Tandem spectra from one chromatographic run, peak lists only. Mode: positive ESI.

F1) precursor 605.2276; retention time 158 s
157.0647[7],
190.0971[8],
204.0728[8],
226.9351[7],
230.0727[8],
239.1471[8],
247.0203[8],
251.1149[7],
270.1256[8],
339.1382[8],
365.1370[12],
391.7119[8],
399.1365[8],
411.0891[8],
434.7603[9],
443.2163[7],
496.3008[8],
521.1872[8],
582.0594[7],
596.2323[7],
600.4098[8],
605.2225[100]

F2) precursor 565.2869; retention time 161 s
133.0628[3],
179.0855[3],
209.1221[3],
239.0970[3],
337.1035[4],
348.2085[4],
353.6910[3],
363.0399[3],
365.1337[5],
417.1091[3],
462.6834[3],
488.3206[3],
489.2715[3],
507.7848[3],
507.9819[4],
532.1418[4],
532.2382[3],
545.2792[3],
554.5244[3],
554.6649[4],
563.1337[7],
565.2830[100]

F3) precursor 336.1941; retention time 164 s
103.0535[50],
106.0766[53],
107.0535[58],
120.0761[63],
139.0057[53],
142.0768[58],
143.1152[100],
144.1173[63],
145.1239[50],
166.0858[34],
171.1128[68],
172.1225[63],
187.1469[34],
223.1621[50],
234.1831[53],
235.0327[50],
235.1028[50],
249.0963[53],
296.8854[53]

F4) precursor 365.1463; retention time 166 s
105.0342[66],
106.0418[69],
143.0668[54],
149.0227[54],
163.0738[63],
163.1043[54],
167.0680[54],
173.1179[63],
177.1275[57],
179.0856[63],
182.1048[60],
185.0517[66],
197.0147[63],
209.1425[60],
227.0760[57],
243.0975[100],
302.0879[63],
305.1334[60],
311.0830[57],
332.7070[66],
341.1736[66],
344.1251[60]

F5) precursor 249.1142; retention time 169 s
95.0785[9],
115.0570[12],
125.0236[8],
127.0570[8],
130.0642[8],
131.0478[9],
131.0842[11],
144.0530[11],
145.0569[8],
157.0646[8],
159.0843[9],
161.0969[10],
187.0778[10],
189.0897[13],
190.1136[15],
201.0678[9],
204.0715[12],
214.0705[8],
223.1267[9],
231.1007[9],
232.1112[11],
249.1144[100]

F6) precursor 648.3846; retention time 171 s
95.0493[7],
117.0884[7],
125.0613[7],
133.0884[7],
168.1239[8],
177.1122[13],
180.1273[7],
205.1307[7],
253.0933[7],
287.1621[8],
327.2173[7],
337.0993[8],
391.1375[7],
393.2139[16],
434.1727[7],
475.7322[7],
485.2895[7],
539.1914[7],
631.3541[78],
632.3582[28],
633.3622[9],
648.3796[100]

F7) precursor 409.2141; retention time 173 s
111.0144[5],
111.0835[5],
131.0396[10],
133.0926[6],
147.0301[9],
149.0459[6],
151.0267[5],
157.0547[11],
181.0490[5],
193.0728[13],
219.0882[9],
237.0977[6],
247.0848[100],
248.0906[7],
249.1042[11],
255.1796[6],
265.0951[30],
266.0957[7],
267.0594[6],
363.2046[14],
389.7311[6],
409.2180[8]

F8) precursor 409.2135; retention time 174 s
99.0466[9],
113.0217[7],
129.0200[11],
131.0392[14],
149.0483[19],
175.0669[7],
185.1128[8],
193.0730[14],
227.0939[8],
227.1418[8],
247.0854[100],
248.0918[11],
249.0932[7],
249.1546[8],
265.0984[24],
266.0922[8],
277.1239[8],
277.1537[8],
312.1919[8],
322.0947[8],
363.2037[15],
372.1386[8]

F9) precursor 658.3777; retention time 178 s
113.0535[7],
160.9909[7],
181.0598[9],
219.0912[8],
221.0762[6],
265.1202[7],
301.1140[8],
311.1285[11],
319.1116[6],
355.2109[7],
360.9595[6],
395.2021[7],
395.8941[6],
410.2230[7],
476.1617[6],
511.7082[6],
574.5532[8],
616.7914[6],
645.1663[7],
656.4233[6],
656.6807[11],
658.3715[100]

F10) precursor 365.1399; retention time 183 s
103.0373[8],
129.1009[7],
153.0196[6],
185.1110[11],
204.0101[6],
217.1116[6],
228.0955[7],
245.0929[6],
251.1714[8],
263.1941[6],
265.1555[6],
296.1937[6],
301.0931[6],
309.0975[6],
317.1007[6],
319.2108[6],
329.1513[7],
335.0752[6],
344.1246[7],
362.1839[7],
363.1731[18],
365.1361[100]

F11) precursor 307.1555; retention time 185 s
99.0426[9],
102.0488[9],
113.0260[19],
127.1107[8],
153.0663[7],
159.0016[9],
165.0012[9],
181.0545[6],
222.0556[8],
231.1398[5],
237.1129[7],
244.0450[10],
244.0730[8],
247.0932[12],
247.1577[7],
257.0473[8],
261.1435[7],
273.0744[10],
290.1447[14],
291.1649[8],
305.1343[21],
307.1521[100]

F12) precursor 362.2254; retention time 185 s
105.0339[21],
124.0812[27],
127.0741[12],
133.0860[77],
145.1382[9],
155.0979[14],
163.0739[100],
164.0769[14],
177.1118[65],
190.1189[10],
199.1217[18],
221.1373[44],
243.1528[35],
265.1604[27],
287.1715[16],
324.2199[12],
327.2243[11],
332.1229[10],
343.1545[20],
353.2191[13],
360.1679[9],
362.2206[85]

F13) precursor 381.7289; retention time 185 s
133.0887[13],
177.1124[10],
207.0524[9],
221.1357[19],
233.0688[13],
251.1179[8],
254.1435[12],
276.1560[14],
321.1841[9],
329.2667[8],
351.1990[12],
362.2210[37],
362.7227[11],
370.7296[23],
371.2354[13],
371.7334[10],
372.3901[9],
373.2113[100],
373.7128[35],
374.2162[12],
379.2069[9],
381.7246[23]

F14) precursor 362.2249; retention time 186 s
102.0668[13],
105.0315[25],
109.1008[14],
121.1000[17],
133.0838[22],
134.9731[11],
135.1186[12],
155.0985[12],
163.0749[100],
164.0798[16],
177.1112[22],
190.1271[12],
208.1342[11],
221.1467[13],
222.1386[12],
249.1841[12],
292.2005[12],
326.2303[58],
327.2331[30],
327.2676[13],
343.1529[24],
344.2427[13]

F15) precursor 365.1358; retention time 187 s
82.0625[7],
102.0684[10],
109.0664[6],
109.1017[6],
119.0543[6],
124.0756[7],
144.0919[6],
147.1210[6],
155.0751[5],
187.0365[5],
190.1354[6],
193.1546[7],
221.0820[6],
228.1706[5],
233.1992[6],
251.2018[9],
252.2062[10],
308.2197[10],
309.2263[8],
327.2310[10],
350.1738[6],
365.1354[100]

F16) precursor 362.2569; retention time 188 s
105.0327[41],
106.0397[14],
147.0343[13],
153.1279[18],
163.0773[100],
164.0823[14],
179.0988[13],
226.1496[23],
233.1907[41],
239.1621[13],
248.1371[21],
251.1998[64],
261.0730[14],
269.2142[18],
280.2262[33],
282.2075[13],
308.2201[23],
315.1885[15],
324.2315[16],
326.2312[72],
327.2381[41],
360.1008[13]

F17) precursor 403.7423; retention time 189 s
133.0869[11],
134.0876[6],
166.0902[17],
210.1169[5],
232.1266[10],
241.1358[9],
254.1411[5],
320.1815[5],
340.7144[6],
384.2341[12],
384.7345[14],
387.1900[6],
392.7445[15],
393.2512[19],
393.7484[8],
395.2251[100],
395.7264[23],
396.2279[17],
401.2017[7],
401.2593[7],
401.7488[6],
403.7382[34]

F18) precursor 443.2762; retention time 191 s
133.0858[3],
161.1373[3],
208.1057[4],
215.0694[3],
233.0785[100],
233.1165[5],
234.0822[15],
252.1305[3],
291.0464[3],
304.6919[4],
325.2173[3],
368.0882[3],
426.2434[5],
426.7445[4],
428.1282[3],
434.7623[18],
435.2572[9],
437.2373[7],
437.7388[6],
438.2407[3],
441.7694[6],
443.2741[6]

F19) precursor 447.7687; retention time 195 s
110.0737[14],
133.0843[18],
133.1026[15],
177.1108[35],
227.1028[14],
241.1312[14],
254.1454[23],
276.1550[20],
411.2650[21],
428.2618[21],
428.7581[38],
429.7421[15],
436.7727[32],
437.2240[20],
437.2698[37],
437.8059[16],
439.2518[100],
439.7543[36],
440.2480[15],
445.2850[39],
445.7905[27],
447.7627[74]

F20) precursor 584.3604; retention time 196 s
177.1149[15],
181.0509[24],
181.0865[17],
259.1555[17],
278.1177[14],
332.1847[14],
360.2119[14],
403.1902[17],
437.2397[24],
479.6648[14],
500.4685[17],
564.3054[21],
567.3266[45],
567.8277[14],
575.8424[58],
575.8883[15],
576.3446[32],
576.8529[22],
578.3226[100],
578.8239[38],
581.9969[14],
584.3566[95]

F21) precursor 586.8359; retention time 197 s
111.0438[20],
131.0738[15],
133.0864[30],
239.0980[15],
247.0891[17],
250.1173[15],
283.1779[17],
361.7155[16],
363.1955[15],
395.1152[15],
404.2451[17],
473.9475[15],
481.2664[20],
569.3027[15],
575.8435[24],
576.3372[16],
576.8240[15],
578.3265[100],
578.8291[22],
584.3507[27],
584.8481[54],
586.8353[48]

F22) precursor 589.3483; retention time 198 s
111.0424[11],
163.0686[6],
263.1491[7],
267.1148[7],
277.0987[7],
316.1917[9],
349.1739[11],
351.1141[9],
363.2104[7],
365.1298[8],
370.2273[6],
506.2315[7],
514.2942[7],
566.0259[8],
567.3373[14],
578.3193[7],
578.8155[8],
586.8107[10],
587.1983[7],
587.3420[20],
587.8441[9],
589.3446[100]

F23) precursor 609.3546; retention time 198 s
133.0857[31],
217.1040[18],
243.1167[14],
287.1427[18],
305.1578[28],
338.1065[13],
349.1876[13],
365.1393[15],
381.2528[10],
393.2019[20],
481.2628[23],
589.3399[12],
591.2881[10],
597.8601[24],
598.3563[11],
598.8578[10],
600.3313[75],
600.8343[31],
601.3368[25],
606.3659[69],
606.8751[41],
609.3491[100]

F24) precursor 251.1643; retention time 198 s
118.9199[5],
199.0823[5],
209.0590[9],
219.1000[6],
233.1272[4],
233.1529[5],
235.1395[7],
239.1225[7],
249.1218[5],
251.1612[100]

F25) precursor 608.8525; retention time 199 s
117.0540[18],
133.0873[42],
137.0747[18],
177.1105[25],
251.1652[23],
296.1430[26],
307.1909[18],
340.1824[22],
353.0893[20],
365.1328[52],
382.2121[18],
474.8045[18],
478.7768[20],
502.6011[18],
589.3388[23],
597.8531[46],
598.3594[45],
598.8504[37],
600.3326[40],
601.3353[23],
606.8645[28],
608.8502[100]

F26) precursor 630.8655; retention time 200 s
133.0867[10],
166.0934[5],
177.1124[5],
305.1552[7],
365.1402[5],
481.2633[7],
503.2393[5],
547.2582[4],
569.3153[4],
578.3159[4],
608.3047[5],
611.3533[7],
619.8670[31],
620.3680[15],
620.8722[8],
621.8673[4],
622.3518[39],
622.8521[14],
623.3588[7],
628.3843[26],
628.8890[37],
630.8595[100]

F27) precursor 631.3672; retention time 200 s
133.0851[12],
177.1114[8],
261.1285[9],
305.1593[11],
331.1736[9],
365.1334[7],
393.2086[10],
437.2354[14],
477.2248[9],
481.2703[8],
525.2935[10],
619.8637[33],
620.3699[11],
620.8781[11],
621.3766[7],
622.3456[37],
622.8446[39],
623.3491[18],
628.3814[31],
628.8841[43],
629.3804[13],
631.3598[100]

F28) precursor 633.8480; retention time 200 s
113.0604[6],
133.0874[9],
137.0575[7],
167.0747[10],
197.0507[6],
261.1303[7],
305.1581[7],
317.1397[7],
337.1039[6],
393.2092[8],
437.2315[8],
441.2008[6],
481.2617[10],
525.2809[11],
622.3478[22],
622.8463[13],
623.3561[16],
630.3258[7],
630.8585[56],
631.3584[35],
631.8611[27],
633.8401[100]

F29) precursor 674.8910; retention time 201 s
141.0666[12],
209.0972[14],
223.1561[11],
261.1242[12],
295.1647[11],
321.0641[11],
335.1812[18],
353.2274[11],
365.1403[27],
375.1951[21],
409.1884[12],
547.2493[11],
553.2842[13],
622.3335[12],
622.8445[12],
663.8814[14],
663.8920[18],
666.8733[21],
672.4092[27],
672.9079[15],
673.3530[13],
674.8818[100]

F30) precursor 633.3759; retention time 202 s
113.0577[20],
129.0547[24],
137.0567[23],
177.1096[30],
195.1198[20],
228.1747[20],
289.1426[30],
329.0935[20],
337.0952[29],
365.1327[100],
366.1397[34],
367.2199[29],
382.2120[23],
436.7770[22],
476.2958[20],
492.2869[20],
505.2878[21],
513.1570[25],
590.1597[21],
630.8531[32],
631.3548[20],
631.8679[36]

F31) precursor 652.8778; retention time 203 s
111.0478[8],
133.0846[18],
135.0793[7],
177.1085[8],
199.0975[12],
243.1239[14],
261.1350[8],
283.1750[9],
305.1573[9],
337.1084[30],
338.1102[7],
437.2360[11],
525.2980[8],
569.3206[12],
641.8777[20],
642.3789[21],
642.8915[8],
644.3598[21],
644.8678[17],
650.3972[51],
650.8961[34],
652.8708[100]

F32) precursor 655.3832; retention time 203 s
133.0864[10],
177.1079[11],
283.1719[8],
299.0784[7],
305.1535[15],
313.1594[15],
343.0928[8],
481.2631[19],
525.2785[8],
536.3025[10],
552.4756[8],
561.8427[8],
569.3209[7],
644.3517[23],
644.8531[19],
645.3564[8],
646.3741[7],
651.8960[13],
652.3468[17],
652.8747[100],
653.3723[54],
653.8734[31]

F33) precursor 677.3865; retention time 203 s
133.0852[17],
177.1058[8],
187.1617[6],
228.1166[7],
305.1525[7],
337.1037[13],
349.1832[14],
365.1327[26],
367.2150[7],
369.2255[6],
477.2186[10],
565.2856[7],
646.3785[9],
666.3821[21],
666.8767[17],
667.3829[8],
667.8834[10],
674.3542[26],
674.8854[100],
675.2255[7],
675.3854[70],
675.8821[43]

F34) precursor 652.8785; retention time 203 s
111.0428[12],
133.0862[32],
144.0756[11],
177.1078[22],
239.1416[12],
331.1697[13],
337.1059[29],
338.1120[20],
399.1032[13],
433.2690[11],
481.2553[13],
525.2833[16],
558.3370[10],
614.1227[12],
633.3582[12],
641.8869[17],
642.3934[12],
644.3581[18],
644.8512[22],
650.4088[45],
650.8959[30],
652.8713[100]

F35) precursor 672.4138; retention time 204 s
133.0853[51],
177.1076[25],
195.1197[17],
217.1018[16],
221.1352[14],
239.1514[19],
273.1533[12],
283.1702[18],
331.1853[15],
343.1080[15],
375.2040[19],
437.2336[21],
505.2654[15],
525.2843[14],
609.3076[27],
663.8926[37],
664.3952[28],
664.9033[13],
666.3687[51],
666.8748[34],
667.8802[15],
672.4075[100]

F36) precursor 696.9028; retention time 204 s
133.0859[29],
224.1046[12],
247.1358[11],
291.1683[11],
351.2064[12],
353.1939[11],
391.1414[11],
393.1993[12],
397.2056[11],
437.2392[20],
525.2983[18],
609.2596[13],
624.9602[10],
669.5666[11],
677.3648[10],
685.1153[12],
685.9091[20],
686.4169[14],
688.3932[13],
694.4053[30],
694.9228[23],
696.8937[100]

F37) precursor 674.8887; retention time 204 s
133.0845[12],
177.1121[5],
239.1491[4],
243.1198[5],
261.1339[4],
287.1512[4],
349.1869[5],
365.1340[12],
393.2068[5],
437.2356[6],
481.2617[10],
648.4427[4],
655.3766[4],
656.3878[5],
663.8974[11],
664.3949[9],
665.3922[4],
666.3742[16],
666.8776[14],
672.4075[37],
672.9113[26],
674.8868[100]

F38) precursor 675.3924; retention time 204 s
131.0705[12],
133.0862[15],
155.0694[14],
177.1150[13],
211.1078[10],
217.1051[16],
327.1955[12],
349.1828[10],
365.1370[13],
393.2079[11],
437.2374[10],
547.2789[10],
593.3208[10],
656.9913[10],
663.9041[34],
664.3973[15],
666.3712[27],
666.8793[28],
672.4081[81],
672.9093[47],
673.4107[31],
675.3868[100]

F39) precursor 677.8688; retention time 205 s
133.0847[9],
155.0678[9],
260.1119[11],
305.1543[14],
335.1766[10],
337.0983[19],
365.1368[33],
419.2274[8],
437.2348[8],
477.2338[9],
481.2577[11],
508.2762[7],
569.3113[7],
591.2957[8],
653.3578[9],
666.8693[19],
668.7439[9],
674.3630[15],
674.8866[89],
675.3882[49],
675.8943[31],
677.8719[100]

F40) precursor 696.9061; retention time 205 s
133.0862[9],
195.1285[6],
261.1321[6],
305.1592[5],
349.1728[5],
393.2123[4],
437.2295[7],
463.2426[6],
525.2969[10],
526.2853[9],
590.0828[4],
677.3966[5],
685.9042[16],
686.4114[16],
686.9060[5],
688.3831[26],
688.8971[8],
689.3981[6],
694.4219[45],
694.7854[4],
694.9256[35],
696.8965[100]

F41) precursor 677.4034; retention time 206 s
133.0863[25],
141.0737[19],
181.0483[46],
287.1487[25],
325.0810[22],
337.1007[60],
343.0989[40],
365.1340[87],
366.1381[23],
393.2195[34],
437.2333[20],
481.2615[32],
514.7980[19],
576.4990[20],
580.3482[25],
629.8607[21],
668.3429[20],
674.3571[35],
674.8965[100],
675.3889[65],
675.5779[22],
675.8821[67]

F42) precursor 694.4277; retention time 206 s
133.0852[19],
217.1021[11],
305.1528[18],
337.1019[14],
349.1803[24],
371.2263[11],
393.2082[12],
437.2376[15],
463.2555[13],
481.2632[24],
525.2827[23],
569.3133[20],
615.1185[11],
653.3342[11],
685.9106[22],
686.4026[18],
687.4095[10],
687.9180[10],
688.3865[29],
688.8944[12],
692.3616[10],
694.4223[100]

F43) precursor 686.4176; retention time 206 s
127.0749[63],
130.0867[63],
133.0857[78],
155.0721[100],
161.1246[61],
181.0464[83],
201.1202[80],
210.1037[63],
217.0975[98],
234.1466[63],
239.1502[78],
303.2291[63],
331.1909[61],
349.1867[78],
375.1978[83],
419.2396[73],
593.9673[63],
670.7917[73],
677.3912[76],
677.9042[80],
683.3212[66],
684.3715[73]

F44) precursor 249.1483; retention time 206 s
105.0348[6],
115.9553[7],
121.0978[15],
143.0928[7],
145.1047[9],
151.1073[7],
167.0275[6],
173.0968[6],
191.0714[14],
212.1200[8],
217.1004[9],
219.0764[7],
222.1890[7],
232.0793[7],
247.1158[7],
247.1347[12],
249.1456[100]

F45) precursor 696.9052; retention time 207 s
133.0863[16],
155.0677[16],
217.1047[9],
236.1343[11],
239.1501[12],
274.1399[9],
327.1955[8],
337.1049[12],
349.1809[15],
351.2102[9],
354.1660[9],
437.2377[12],
481.2640[8],
613.3507[10],
685.9022[11],
686.1862[9],
686.4148[14],
688.3790[12],
688.8845[10],
694.4293[38],
694.9231[42],
696.8996[100]

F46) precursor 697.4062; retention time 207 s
130.1048[10],
133.0857[27],
155.0697[9],
283.1768[12],
287.1654[11],
300.1176[11],
305.6677[10],
306.1615[9],
351.2163[10],
393.2040[12],
437.2401[18],
525.2823[11],
569.3240[10],
653.3312[10],
685.8968[12],
686.4075[25],
688.3934[11],
688.8863[16],
694.4233[60],
694.9193[65],
695.4227[29],
697.3975[100]

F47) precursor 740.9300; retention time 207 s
129.1024[40],
130.1019[26],
133.0857[40],
173.1334[27],
217.1063[27],
291.1717[48],
313.6689[26],
341.2540[26],
496.2282[26],
555.5876[29],
563.1581[27],
578.2281[31],
665.8778[28],
693.6972[26],
729.9428[52],
732.3999[31],
732.9029[26],
738.3807[34],
738.4491[100],
738.9497[94],
739.3500[30],
739.4119[34]

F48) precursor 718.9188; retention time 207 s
133.0867[20],
161.0842[7],
177.1131[7],
181.0507[6],
199.0903[7],
287.1458[10],
305.1621[7],
343.1038[6],
349.1859[12],
375.1835[7],
438.2314[10],
481.2619[7],
663.4279[6],
699.4017[7],
707.9229[11],
708.4246[17],
709.3897[6],
710.3949[23],
714.7890[6],
716.4351[63],
716.9384[46],
718.9127[100]

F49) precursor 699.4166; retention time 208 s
109.0644[15],
113.0641[10],
123.0418[15],
133.0853[23],
153.0541[10],
162.0799[11],
181.0892[10],
199.0962[13],
333.0150[10],
418.2102[11],
437.2344[13],
482.2562[13],
537.3186[17],
597.8263[11],
611.6126[10],
682.2145[12],
696.3785[13],
696.4708[13],
696.8900[32],
697.2441[100],
697.3813[20],
697.8952[13]

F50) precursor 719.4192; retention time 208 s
133.0865[17],
153.0910[11],
177.1089[11],
304.1055[12],
306.1592[11],
349.1810[10],
375.2032[9],
393.2054[10],
481.2683[11],
525.2855[10],
569.3260[9],
613.3367[9],
673.0643[10],
707.9244[24],
708.4211[26],
710.4077[15],
710.9053[11],
711.4071[11],
716.4330[49],
716.9398[64],
717.4376[39],
719.4154[100]

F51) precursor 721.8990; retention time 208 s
91.0642[7],
133.0839[18],
206.1113[7],
223.1740[7],
261.1274[8],
335.1845[7],
381.1130[8],
437.2277[12],
525.2896[10],
569.3210[10],
573.5240[7],
580.2523[8],
634.0989[7],
710.4043[16],
710.8932[21],
711.3998[18],
718.3836[18],
718.9097[75],
719.2146[8],
719.4110[45],
719.9089[34],
721.8960[100]

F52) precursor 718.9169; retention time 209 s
129.0993[15],
133.0859[19],
144.0744[9],
177.1178[24],
186.1215[11],
219.1266[12],
233.0847[16],
260.0974[10],
279.1798[10],
287.1708[14],
343.1025[15],
405.1909[10],
435.2746[11],
489.5651[10],
525.3040[15],
535.3621[12],
603.0143[10],
710.3909[14],
710.8992[12],
716.4465[40],
716.9434[40],
718.9155[100]

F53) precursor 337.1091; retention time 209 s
91.0566[37],
105.0695[32],
109.0852[30],
123.0463[32],
125.0614[30],
143.9933[35],
149.0955[33],
160.9909[37],
211.1483[32],
223.0999[37],
229.0787[48],
242.0986[46],
247.0829[30],
275.1648[32],
296.6732[35],
303.1623[29],
306.1408[37],
313.0603[35],
317.1082[30],
335.1844[100]

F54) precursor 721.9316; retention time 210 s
129.1044[100],
133.0846[60],
133.1064[49],
155.1223[44],
221.1472[42],
224.1762[44],
229.1479[42],
233.1590[42],
343.0964[42],
352.2121[77],
481.2628[44],
507.5387[49],
546.0738[46],
555.3585[51],
608.5928[42],
680.1705[42],
704.4107[49],
709.8033[42],
718.7619[49],
718.9081[89],
719.3843[56],
719.9089[53]

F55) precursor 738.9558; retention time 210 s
131.0705[25],
133.0870[44],
177.1114[36],
199.0907[38],
225.0791[26],
271.0840[33],
310.1544[26],
336.2192[33],
349.1822[26],
417.2190[25],
437.2365[33],
528.4703[30],
566.2532[25],
570.3163[27],
610.0013[25],
653.7850[28],
729.9366[56],
730.4523[37],
732.4115[30],
732.9147[26],
736.4970[33],
738.9473[100]

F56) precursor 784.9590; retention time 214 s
159.0768[7],
211.1077[8],
252.1176[8],
270.1353[7],
313.6970[8],
331.1690[7],
363.1844[14],
365.0789[9],
365.1354[100],
365.1896[17],
366.1424[37],
437.1469[8],
525.2863[9],
567.3216[8],
573.2286[8],
643.3793[8],
722.5239[8],
777.1864[8],
781.8547[7],
782.4719[42],
782.9686[10],
783.2513[20]

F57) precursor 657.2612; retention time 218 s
107.0495[7],
133.0656[6],
133.0878[10],
140.0465[8],
153.0542[5],
157.0670[6],
166.0946[5],
181.0486[100],
182.0529[14],
188.1011[5],
189.0887[6],
199.0570[5],
221.1352[5],
283.0782[5],
315.1617[5],
321.1887[5],
322.1450[5],
339.1544[9],
343.1006[28],
344.1037[6],
363.1559[8],
423.1736[6]

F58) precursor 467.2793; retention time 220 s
109.0664[7],
121.0406[13],
133.0880[11],
139.0489[12],
146.0859[7],
147.0342[8],
157.1195[8],
166.0905[8],
188.1038[8],
194.1479[7],
200.1254[8],
210.1225[8],
211.1280[7],
215.1256[8],
219.1205[7],
248.7888[9],
307.1790[7],
411.1777[7],
457.2554[7],
464.1600[7],
465.2575[9],
467.2735[100]

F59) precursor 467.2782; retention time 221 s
102.0690[8],
121.0378[12],
139.0502[22],
177.1169[7],
209.0792[7],
217.0823[9],
253.0438[7],
259.1365[8],
265.1672[8],
270.1389[7],
277.1837[7],
295.0728[8],
309.1888[7],
351.1740[10],
379.2565[8],
431.2530[7],
439.2742[8],
449.2587[12],
460.2840[7],
464.2575[8],
465.2455[16],
467.2733[100]

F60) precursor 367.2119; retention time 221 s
91.0548[6],
96.0853[6],
109.0603[6],
120.0806[5],
123.0861[6],
147.0850[5],
161.0742[5],
163.0814[5],
169.1232[5],
174.9933[7],
175.1143[6],
195.0986[39],
199.1329[6],
225.1091[6],
226.7765[6],
273.1535[6],
288.0954[6],
294.2231[5],
349.2213[10],
365.1343[100],
365.1958[15],
367.2083[13]

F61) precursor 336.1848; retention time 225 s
97.0288[16],
97.0993[16],
105.0837[17],
106.0376[16],
120.0802[100],
121.0860[31],
126.0996[19],
155.0826[22],
165.0676[15],
166.0894[29],
206.1199[15],
219.1765[22],
238.0139[15],
264.1368[15],
265.1686[22],
272.1631[92],
273.1655[18],
280.1438[32],
290.1739[56],
310.1366[15],
317.1717[19],
336.1821[16]

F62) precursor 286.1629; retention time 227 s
121.0397[32],
127.0748[7],
135.1163[10],
139.0481[17],
166.1345[8],
175.0826[8],
180.0285[7],
215.1976[8],
217.0799[7],
233.1892[12],
238.1411[11],
240.0426[8],
245.1358[7],
246.1148[7],
251.1684[8],
259.1425[32],
260.1068[8],
262.0858[7],
268.1498[100],
269.1524[17],
277.1537[35],
278.1608[8]

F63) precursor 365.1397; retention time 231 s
91.0585[4],
121.0628[4],
129.0712[4],
178.9631[4],
206.0895[4],
209.1164[4],
215.0255[5],
215.1422[4],
245.0991[4],
264.0658[4],
273.1750[4],
309.2084[4],
333.0585[4],
362.1883[4],
363.1776[7],
363.2094[13],
365.1358[100]

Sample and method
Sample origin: Homo sapiens
Instrument: maXis
Preparation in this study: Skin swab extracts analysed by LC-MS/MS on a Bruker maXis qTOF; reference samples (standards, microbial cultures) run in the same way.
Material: skin swab
Data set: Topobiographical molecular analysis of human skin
